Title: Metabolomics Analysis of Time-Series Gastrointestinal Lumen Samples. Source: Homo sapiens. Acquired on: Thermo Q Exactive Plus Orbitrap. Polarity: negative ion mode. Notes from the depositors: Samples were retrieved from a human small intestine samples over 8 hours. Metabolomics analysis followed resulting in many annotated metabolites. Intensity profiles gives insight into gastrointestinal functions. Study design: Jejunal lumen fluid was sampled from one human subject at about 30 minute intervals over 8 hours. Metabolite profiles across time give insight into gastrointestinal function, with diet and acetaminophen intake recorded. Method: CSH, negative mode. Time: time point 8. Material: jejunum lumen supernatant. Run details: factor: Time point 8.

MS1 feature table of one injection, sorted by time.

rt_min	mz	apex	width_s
3.25	234.920	2.5e5	1
3.25	173.956	2.3e5	2
3.25	394.262	2.1e5	13
3.25	232.978	1.8e5	2
3.25	220.019	1.6e5	2
3.26	232.923	1.1e6	3
3.26	503.339	8.5e5	2
3.26	174.952	6.6e5	4
3.26	279.232	6.6e5	26
3.26	254.960	1.9e5	3
3.26	211.226	1.9e5	4
3.26	155.945	1.8e5	2
3.26	223.019	1.5e5	2
3.26	445.352	1.5e5	2
3.26	482.331	1.3e5	2
3.27	325.183	1.9e5	2
3.27	214.080	9.7e5	6
3.27	212.054	3.9e5	4
3.27	484.245	3.8e5	4
3.27	393.261	3.7e5	3
3.28	345.255	9.4e5	3
3.28	310.180	5.4e5	3
3.28	459.269	3.7e5	3
3.28	304.213	1.5e5	3
3.29	494.329	1.1e6	3
3.29	473.284	1.1e6	3
3.29	447.313	7.0e5	2
3.29	723.550	5.9e5	2
3.29	665.571	4.1e5	2
3.29	593.550	3.4e5	2
3.29	608.416	2.7e5	2
3.29	373.291	2.7e5	2
3.29	298.129	1.3e5	4
3.29	713.592	8.2e5	3
3.29	755.639	7.9e5	3
3.29	724.554	4.8e5	2
3.29	307.786	4.2e5	2
3.30	483.243	1.3e6	4
3.30	429.320	5.7e5	2
3.30	485.240	4.2e5	3
3.31	481.329	6.0e5	18
3.32	483.326	2.1e5	7
3.32	269.248	1.6e5	8
3.33	760.517	7.4e5	2
3.34	593.381	1.5e5	1
3.34	617.426	1.3e5	2
3.35	215.003	3.3e5	27
3.35	462.256	1.7e5	3
3.35	171.138	1.6e5	21
3.36	299.005	1.4e5	7
3.36	236.970	1.3e5	6
3.37	419.292	1.0e6	3
3.37	429.320	4.1e5	3
3.37	232.978	3.1e5	24
3.37	135.034	2.4e5	7
3.37	213.135	1.6e5	2
3.37	377.235	1.4e5	6
3.38	137.026	1.8e5	3
3.38	148.112	1.5e5	10
3.38	226.089	1.2e5	2
3.38	760.517	7.0e5	2
3.38	710.535	6.7e5	2
3.38	297.279	3.4e5	3
3.38	445.220	3.1e5	25
3.38	314.927	2.7e5	26
3.38	155.945	2.2e5	26
3.39	213.018	1.4e5	4
3.39	246.980	1.2e5	4
3.40	447.217	1.4e5	5
3.40	736.492	1.3e5	2
3.40	209.933	1.2e5	4
3.41	173.956	3.1e5	27
3.41	381.336	1.6e5	2
3.41	135.034	2.2e5	2
3.41	875.624	1.3e5	2
3.42	212.133	1.2e6	3
3.43	202.986	1.8e5	26
3.43	417.299	2.9e5	4
3.43	310.901	2.1e5	26
3.43	212.048	1.6e5	8
3.43	213.133	1.6e5	10
3.43	418.911	1.4e5	7
3.44	383.352	3.6e5	5
3.44	453.276	2.4e5	4
3.44	212.099	2.4e5	6
3.44	116.927	1.5e5	14
3.44	413.289	1.3e5	2
3.44	374.893	1.2e5	3
3.45	234.920	3.5e5	26
3.45	292.890	2.6e5	26
3.45	135.034	2.4e5	4
3.45	482.331	1.6e5	5
3.45	409.243	1.5e5	10
3.46	174.952	9.1e5	27
3.46	311.295	1.7e5	2
3.46	569.404	1.1e6	4
3.46	212.021	9.1e5	7
3.46	555.388	1.9e5	4
3.46	223.019	1.7e5	25
3.46	445.352	1.5e5	3
3.47	212.014	9.5e5	6
3.47	545.360	3.5e5	4
3.47	215.009	1.5e5	7
3.48	379.281	7.4e5	2
3.48	393.267	5.7e5	2
3.48	137.026	2.1e5	4
3.48	292.945	1.4e5	3
3.48	629.553	1.3e5	2
3.48	316.103	1.3e5	2
3.49	381.336	1.3e6	2
3.49	491.358	5.0e5	5
3.49	395.262	4.8e5	2
3.49	365.266	2.5e5	3
3.49	198.058	2.1e5	28
3.49	471.243	1.4e5	2
3.49	355.237	1.3e5	2
3.49	211.226	2.1e5	3
3.50	762.533	5.4e5	3
3.50	137.026	2.2e5	6
3.50	146.023	1.3e5	3
3.52	212.133	1.1e6	3
3.53	736.517	3.8e5	2
3.53	116.971	1.8e5	6
3.53	335.076	1.7e5	19
3.53	396.929	1.7e5	10
3.54	127.000	7.8e5	20
3.54	394.261	2.0e5	3
3.54	358.310	1.3e5	2
3.55	694.464	3.2e5	3
3.55	156.942	2.6e5	27
3.55	407.292	2.0e5	2
3.55	593.477	1.3e5	3
3.56	208.933	9.2e5	27
3.56	323.294	4.6e5	3
3.56	431.336	4.3e5	3
3.57	712.550	8.3e5	2
3.57	210.930	5.5e5	26
3.57	397.331	3.0e5	3
3.58	139.005	4.0e5	5
3.59	287.910	1.2e5	6
3.60	212.133	1.3e6	2
3.60	212.058	6.4e5	32
3.60	288.908	3.1e5	26
3.60	536.370	1.9e5	2
3.61	254.960	2.5e5	25
3.61	233.923	2.1e5	26
3.62	232.923	1.3e6	27
3.62	212.055	3.9e5	26
3.62	211.226	2.7e5	4
3.62	268.900	1.5e5	3
3.62	686.535	1.4e5	3
3.63	212.926	3.0e5	5
3.63	212.103	1.3e5	5
3.64	127.000	6.9e5	7
3.64	220.019	1.7e5	6
3.64	370.867	1.3e5	3
3.64	286.911	6.1e5	26
3.64	213.135	1.5e5	5
3.65	339.326	5.2e5	7
3.66	583.375	1.4e5	2
3.66	212.096	2.9e5	6
3.66	794.554	2.2e5	2
3.66	262.020	1.9e5	26
3.67	633.435	1.0e6	3
3.67	212.134	6.9e5	2
3.67	619.419	2.1e5	2
3.67	812.518	1.5e5	2
3.67	373.009	1.2e5	7
3.68	401.304	3.2e5	2
3.68	291.006	1.4e5	6
3.69	297.996	1.7e5	5
3.72	744.522	3.7e5	3
3.72	135.034	2.9e5	18
3.72	396.929	1.4e5	5
3.72	507.373	1.3e5	5
3.73	212.096	1.8e5	3
3.73	197.047	1.5e5	2
3.74	483.326	2.2e5	6
3.74	414.886	1.3e5	7
3.74	396.347	3.6e5	2
3.74	482.331	1.6e5	4
3.75	441.279	1.2e5	3
3.77	369.252	1.1e6	4
3.77	139.005	5.5e5	5
3.77	487.255	4.7e5	4
3.77	610.431	3.8e5	2
3.77	685.615	3.2e5	3
3.77	521.368	3.0e5	2
3.77	298.128	2.8e5	3
3.77	492.360	2.1e5	4
3.77	449.328	1.3e6	3
3.77	475.300	1.2e6	3
3.77	727.582	8.2e5	3
3.77	293.175	6.2e5	4
3.77	461.284	4.5e5	4
3.77	373.312	3.8e5	3
3.77	137.026	3.5e5	15
3.77	377.303	1.8e5	3
3.77	451.256	1.7e5	3
3.78	347.271	1.2e6	3
